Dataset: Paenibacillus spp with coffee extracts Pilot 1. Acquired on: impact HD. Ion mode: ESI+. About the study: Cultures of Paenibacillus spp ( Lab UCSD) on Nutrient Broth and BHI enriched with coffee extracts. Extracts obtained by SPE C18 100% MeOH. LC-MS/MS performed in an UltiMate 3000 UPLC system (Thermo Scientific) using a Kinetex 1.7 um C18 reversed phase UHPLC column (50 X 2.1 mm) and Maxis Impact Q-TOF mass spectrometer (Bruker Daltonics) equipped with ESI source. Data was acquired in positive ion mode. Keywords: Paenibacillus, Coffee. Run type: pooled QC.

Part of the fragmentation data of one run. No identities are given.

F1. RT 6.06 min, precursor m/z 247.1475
over 20% at m/z 124.053,148.057.
5 to 20% at m/z 83.019,107.024,125.057,154.043,165.085.
up to 5% at m/z 80.905,98.020,120.047.

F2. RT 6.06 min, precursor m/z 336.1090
over 20% at m/z 104.955,336.108.
5 to 20% at m/z 90.939,184.866,186.969,213.089,254.964,308.079.

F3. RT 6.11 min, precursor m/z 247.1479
over 20% at m/z 124.053,148.057.
5 to 20% at m/z 98.022,107.024,120.049,125.056,154.044,165.085.

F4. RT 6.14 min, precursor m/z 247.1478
over 20% at m/z 124.053,148.057.
5 to 20% at m/z 80.907,98.021,107.022,165.085.
up to 5% at m/z 120.045,125.058,184.864.

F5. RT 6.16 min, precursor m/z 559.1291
over 20% at m/z 559.128.
5 to 20% at m/z 128.921,184.863,228.962.
up to 5% at m/z 186.973,223.045,266.875,268.979,283.045,286.997,357.057,519.274.

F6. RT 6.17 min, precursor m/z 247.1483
over 20% at m/z 124.053,148.056.
5 to 20% at m/z 83.021,98.021,107.022,120.046,125.056,154.045,165.085,189.088.
up to 5% at m/z 82.903,184.869.

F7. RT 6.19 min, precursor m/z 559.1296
over 20% at m/z 559.130.
5 to 20% at m/z 184.865,225.021,228.965.
up to 5% at m/z 104.957,128.919,176.040,186.972,224.039,226.022,244.932,266.868,268.981,299.045,301.047,301.198,302.206,323.163,356.060,357.060,358.058.

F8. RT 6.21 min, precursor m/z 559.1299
over 20% at m/z 559.130.
5 to 20% at m/z 104.955,184.863,186.969,228.962,301.198.
up to 5% at m/z 64.933,128.922,195.059,242.827,281.035,301.039,302.200,348.882,519.257.

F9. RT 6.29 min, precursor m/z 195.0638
over 20% at m/z 110.035,123.009,138.035,195.065.
5 to 20% at m/z 83.019,109.003,139.039.
up to 5% at m/z 70.023,98.021,111.021,136.017,154.044.

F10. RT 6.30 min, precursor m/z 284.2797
over 20% at m/z 284.279.
5 to 20% at m/z 102.054,121.067,184.864.
up to 5% at m/z 74.016,88.035,114.055,130.092.

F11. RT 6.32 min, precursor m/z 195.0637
over 20% at m/z 110.036,123.010,138.035,195.065.
5 to 20% at m/z 83.019,98.020,109.004,139.038,154.044.
up to 5% at m/z 69.000,70.021,81.003,93.005.

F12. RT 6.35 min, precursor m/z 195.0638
over 20% at m/z 110.036,123.009,138.035,195.063.
5 to 20% at m/z 83.019,109.005.
up to 5% at m/z 69.001,98.023,139.039,151.066.

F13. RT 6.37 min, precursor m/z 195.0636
over 20% at m/z 110.035,138.035.
5 to 20% at m/z 83.019,123.009,139.038,195.063.
up to 5% at m/z 69.001,70.021,109.003,124.077,153.036,154.045.

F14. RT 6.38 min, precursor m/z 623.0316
over 20% at m/z 393.965,413.969,455.982,475.990,477.984,540.005,558.015,623.031.
5 to 20% at m/z 228.963,269.919,289.928,290.912,329.949,331.942,351.949,373.954,395.959,415.967,457.978,541.007.
up to 5% at m/z 125.959,287.933,291.925,353.944,559.020.

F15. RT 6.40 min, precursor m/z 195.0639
over 20% at m/z 110.035,138.035,195.064.
5 to 20% at m/z 83.020,109.003,123.009,139.038.
up to 5% at m/z 98.023,111.041,124.012,136.042,154.047.

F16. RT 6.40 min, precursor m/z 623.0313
over 20% at m/z 393.963,475.988,477.983,540.004,558.016,623.032.
5 to 20% at m/z 228.962,289.929,291.921,331.943,351.948,395.957,413.970,415.966,455.982,541.009.
up to 5% at m/z 125.957,287.934,290.909,292.907,309.940,329.948,333.938,349.956,352.935,353.943,411.969,416.954,457.980,478.982.

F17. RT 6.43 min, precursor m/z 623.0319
over 20% at m/z 393.963,475.987,477.986,540.004,558.014,623.032.
5 to 20% at m/z 228.963,269.920,289.929,291.925,331.942,351.950,353.944,373.952,395.959,413.971,415.966,455.982,457.976,476.990,478.981,541.002.
up to 5% at m/z 125.957,204.951,247.914,248.961,287.932,290.913,329.945,349.954,391.966,416.950,494.002,602.025.

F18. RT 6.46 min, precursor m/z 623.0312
over 20% at m/z 393.962,455.983,475.989,477.984,540.004,558.015,623.032.
5 to 20% at m/z 125.959,228.963,269.918,289.928,290.913,331.943,351.950,353.946,413.968,415.964,457.982,541.009.
up to 5% at m/z 287.933,291.925,309.936,311.932,329.942,333.940,349.952,373.956,395.958,416.953,478.984.

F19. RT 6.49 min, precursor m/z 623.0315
over 20% at m/z 393.963,475.990,477.984,540.004,558.015,623.032.
5 to 20% at m/z 228.962,289.929,331.943,351.952,373.956,413.970,415.966,455.982,457.977,478.985,541.007.
up to 5% at m/z 184.863,247.914,274.916,287.934,290.912,291.926,311.936,329.944,371.964,391.965,559.017.

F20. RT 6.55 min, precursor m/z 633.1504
over 20% at m/z 633.150.
5 to 20% at m/z 184.865,329.233.
up to 5% at m/z 104.957,185.867,195.063,223.041,225.032,228.962,284.995,299.048,300.048,301.051,330.232,346.775,355.061,356.057,357.060,375.074,631.429.

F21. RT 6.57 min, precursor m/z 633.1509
over 20% at m/z 329.230,633.151.
5 to 20% at m/z 184.864,330.235,355.060,357.056.
up to 5% at m/z 104.957,214.944,223.044,225.023,227.025,266.875,267.980,268.979,284.995,299.049,301.047,346.775,356.058,363.164,373.089.

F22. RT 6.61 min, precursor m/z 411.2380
over 20% at m/z 104.955,184.864,329.231.
5 to 20% at m/z 186.968,330.234,331.244,409.185.

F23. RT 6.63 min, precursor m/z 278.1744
over 20% at m/z 91.015,105.033,117.035,129.036,155.058,178.051,179.059,191.060,203.063,204.070,205.078,218.086,233.113.
5 to 20% at m/z 79.012,84.039,103.018,106.034,115.020,141.043,190.053,192.067,193.076,206.077,217.079,219.091,229.077,231.092,234.113.

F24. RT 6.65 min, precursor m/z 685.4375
over 20% at m/z 685.438.
5 to 20% at m/z 519.260.
up to 5% at m/z 186.971,214.946,228.968,242.829,244.829,520.265,683.274.

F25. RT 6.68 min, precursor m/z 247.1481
over 20% at m/z 124.053,148.057.
5 to 20% at m/z 107.024,125.056,165.085,184.863.
up to 5% at m/z 83.021,104.955,154.043,166.988,189.089.

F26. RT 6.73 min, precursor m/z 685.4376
over 20% at m/z 685.437.
5 to 20% at m/z 519.255.
up to 5% at m/z 104.956,172.955,176.040,184.863,228.962,242.829,266.871,284.800,346.776,347.785,424.750,520.268,683.441.

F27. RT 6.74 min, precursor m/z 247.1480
over 20% at m/z 124.053,148.056.
5 to 20% at m/z 107.023,125.056,165.085.
up to 5% at m/z 83.018,98.021,120.046,166.978.

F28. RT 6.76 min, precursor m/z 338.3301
over 20% at m/z 83.045,104.955,336.106.
5 to 20% at m/z 79.012,81.028,85.060,90.937,93.031,95.048,97.026,97.064,100.038,109.066,111.044,111.082,114.056,123.081,124.055,128.076,135.084,137.102,139.079,149.102,153.096,172.953,176.042,176.986,177.138,184.864,186.970,191.005,254.226,296.317,303.286,321.305,338.329.

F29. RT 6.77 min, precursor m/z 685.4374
over 20% at m/z 685.438.
5 to 20% at m/z 519.255.
up to 5% at m/z 176.036,184.864,186.967,226.853,228.960,262.851,266.870,284.798,346.774,348.888,421.127,520.263.

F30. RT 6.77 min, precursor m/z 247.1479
over 20% at m/z 124.053.
5 to 20% at m/z 107.023,125.057,148.058,165.086.
up to 5% at m/z 104.954,184.861,189.087.

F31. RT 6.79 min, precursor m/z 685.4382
over 20% at m/z 685.437.
5 to 20% at m/z 519.260.
up to 5% at m/z 104.956,128.921,184.866,186.973,214.948,254.966,266.876,284.798,346.778,421.129,520.262.

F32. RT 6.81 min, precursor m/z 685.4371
over 20% at m/z 685.437.
5 to 20% at m/z 519.258.
up to 5% at m/z 104.958,184.864,186.968,262.851,266.878,268.978,308.866,346.777,421.128,520.261.

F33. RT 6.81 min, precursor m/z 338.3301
over 20% at m/z 104.956,336.106.
5 to 20% at m/z 69.026,95.045,97.027,97.063,107.048,109.064,111.046,111.080,125.069,128.073,149.103,172.953,184.862,186.970,308.073,338.330.
up to 5% at m/z 83.044,123.079,336.172.

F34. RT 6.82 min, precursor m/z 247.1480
over 20% at m/z 124.053,148.057.
5 to 20% at m/z 107.023,125.055,165.086,184.864.
up to 5% at m/z 82.905,83.020,154.042.

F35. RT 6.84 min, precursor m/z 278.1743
over 20% at m/z 91.015,105.033,117.035,155.055,178.051,179.059,191.061,192.067,203.062,204.070,205.079,218.089,233.113,278.173.
5 to 20% at m/z 71.939,115.019,129.038,141.040,153.040,165.044,190.051,193.075,217.077,219.091,231.096.
up to 5% at m/z 85.048,121.067.

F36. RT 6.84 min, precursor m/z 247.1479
over 20% at m/z 124.053,148.057.
5 to 20% at m/z 107.024,125.056,165.087,184.862.
up to 5% at m/z 83.020,104.956,120.046,166.980.

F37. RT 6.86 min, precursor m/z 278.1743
over 20% at m/z 91.016,105.034,117.036,129.036,155.057,178.053,179.061,191.061,203.062,204.072,205.077,218.087,233.113,278.174.
5 to 20% at m/z 84.039,106.035,107.025,115.018,118.040,128.029,130.042,141.039,165.043,180.064,190.057,192.067,193.076,202.055,206.080,207.093,217.078,234.118.

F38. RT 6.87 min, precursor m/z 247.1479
over 20% at m/z 124.054.
5 to 20% at m/z 107.023,125.057,148.057,165.087.
up to 5% at m/z 65.990,120.044,149.061,154.043,166.981,184.864,186.861,189.090.

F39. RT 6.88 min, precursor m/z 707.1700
over 20% at m/z 707.170.
up to 5% at m/z 71.939,73.004,184.866,223.042,224.042,226.859,228.962,244.936,266.874,284.792,300.049,346.779,355.060,356.064,357.056,361.014,439.198,495.264,551.322,552.329,607.391,663.456.

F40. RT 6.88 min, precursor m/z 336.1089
over 20% at m/z 104.955,184.865,336.108.
5 to 20% at m/z 71.939,90.938,172.950,186.971,308.078.
